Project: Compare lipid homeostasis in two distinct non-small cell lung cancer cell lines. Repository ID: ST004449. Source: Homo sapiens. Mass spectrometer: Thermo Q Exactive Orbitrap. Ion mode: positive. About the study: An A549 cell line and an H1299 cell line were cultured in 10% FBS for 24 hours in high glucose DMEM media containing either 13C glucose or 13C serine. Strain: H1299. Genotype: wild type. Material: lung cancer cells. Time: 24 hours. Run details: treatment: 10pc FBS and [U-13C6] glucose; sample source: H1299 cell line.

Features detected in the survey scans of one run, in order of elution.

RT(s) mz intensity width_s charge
805 794.5669 1.4e6 6 -
805 552.5660 1.1e6 5 -
805 542.5824 9.0e5 4 1
805 851.6572 8.6e5 9 1
805 540.5756 6.7e5 6 -
805 544.5892 4.9e5 6 -
805 560.5927 4.6e5 4 1
805 757.5884 3.3e5 7 -
805 564.6066 2.9e5 4 -
806 780.6119 2.4e6 6 -
806 789.6406 2.1e6 6 1
806 831.6398 7.2e5 15 1
806 560.5010 5.5e5 5 1
806 745.6517 4.8e5 5 -
806 744.6492 4.1e5 5 -
806 542.5326 4.0e5 5 -
807 820.5846 1.7e6 6 1
807 733.5471 1.4e6 5 -
807 812.5573 3.3e5 6 -
807 750.5649 3.2e5 7 -
807 551.5032 2.5e5 6 -
807 795.5649 1.4e6 6 1
807 706.5737 5.9e5 5 -
807 793.6545 2.7e5 4 -
808 755.5525 2.0e6 4 -
808 911.6266 9.3e5 5 1
808 773.5199 9.3e5 5 1
808 908.6170 9.2e5 5 1
808 1177.8309 4.9e5 8 -
808 1529.1833 3.5e5 5 -
808 1532.1941 2.9e5 3 -
808 664.5273 2.7e5 5 -
808 879.8116 2.4e5 9 -
808 770.5096 2.4e6 5 1
808 778.5377 1.4e6 5 1
808 657.2348 8.8e5 6 1
808 781.5477 8.6e5 4 1
808 842.5910 6.0e5 10 1
808 815.9913 6.0e5 6 2
808 777.5737 5.3e5 3 -
808 668.6177 5.0e5 8 1
808 940.6820 3.6e5 8 -
808 607.5080 2.5e5 6 -
809 670.4452 5.4e5 4 2
809 687.5640 4.1e5 6 -
809 770.5986 3.9e5 2 -
809 1500.2407 3.5e5 4 1
809 514.2856 2.9e5 34 -
809 695.5319 2.7e5 6 -
809 1483.0922 2.7e5 5 -
809 1518.1966 2.6e5 3 1
809 1526.1714 2.4e5 3 -
809 1194.8187 1.8e6 6 1
809 1487.1963 5.1e5 3 1
809 1480.1717 5.0e5 5 1
809 1472.1439 3.1e5 4 -
809 1512.1746 2.8e5 4 -
809 1499.1496 2.5e5 3 -
810 692.5222 1.6e6 5 1
810 869.6091 5.6e5 6 -
810 1469.1336 3.6e5 4 1
810 1476.1551 3.1e5 3 1
810 1339.8834 2.8e5 5 -
810 1504.2544 2.6e5 3 1
810 1093.8905 2.6e5 14 -
810 703.5590 2.5e5 3 -
811 801.6201 1.1e6 4 -
811 846.6004 7.9e5 8 1
811 1473.1435 3.4e5 5 1
811 1458.0892 3.2e5 3 1
811 788.6591 3.1e5 4 -
811 700.5497 2.6e5 3 -
811 803.6268 2.0e6 4 1
811 802.6234 1.1e6 3 -
811 788.5579 9.0e5 5 1
811 725.9606 9.0e5 4 2
811 827.6164 7.8e5 10 -
811 868.6064 7.5e5 8 -
811 1471.1377 6.0e5 4 -
812 842.5690 2.0e6 5 1
812 794.5962 9.6e5 4 -
812 800.6175 5.7e5 3 -
812 849.6099 5.0e5 6 -
812 748.5757 4.4e5 3 -
812 853.6645 3.1e5 4 -
812 821.6373 2.5e6 6 -
812 734.9660 2.4e6 5 2
812 732.5554 2.2e6 6 -
812 863.6260 2.1e6 5 1
812 731.5514 1.9e6 5 -
812 807.6400 1.8e6 5 1
812 826.6537 1.8e6 5 1
812 862.6224 1.3e6 5 -
812 823.6050 1.2e6 12 -
812 861.6197 1.2e6 5 -
812 829.6632 6.2e5 5 -
812 851.6170 4.0e5 3 -
812 920.8521 3.9e5 9 -
812 1178.8340 3.3e5 8 -
813 824.6478 2.2e6 5 -
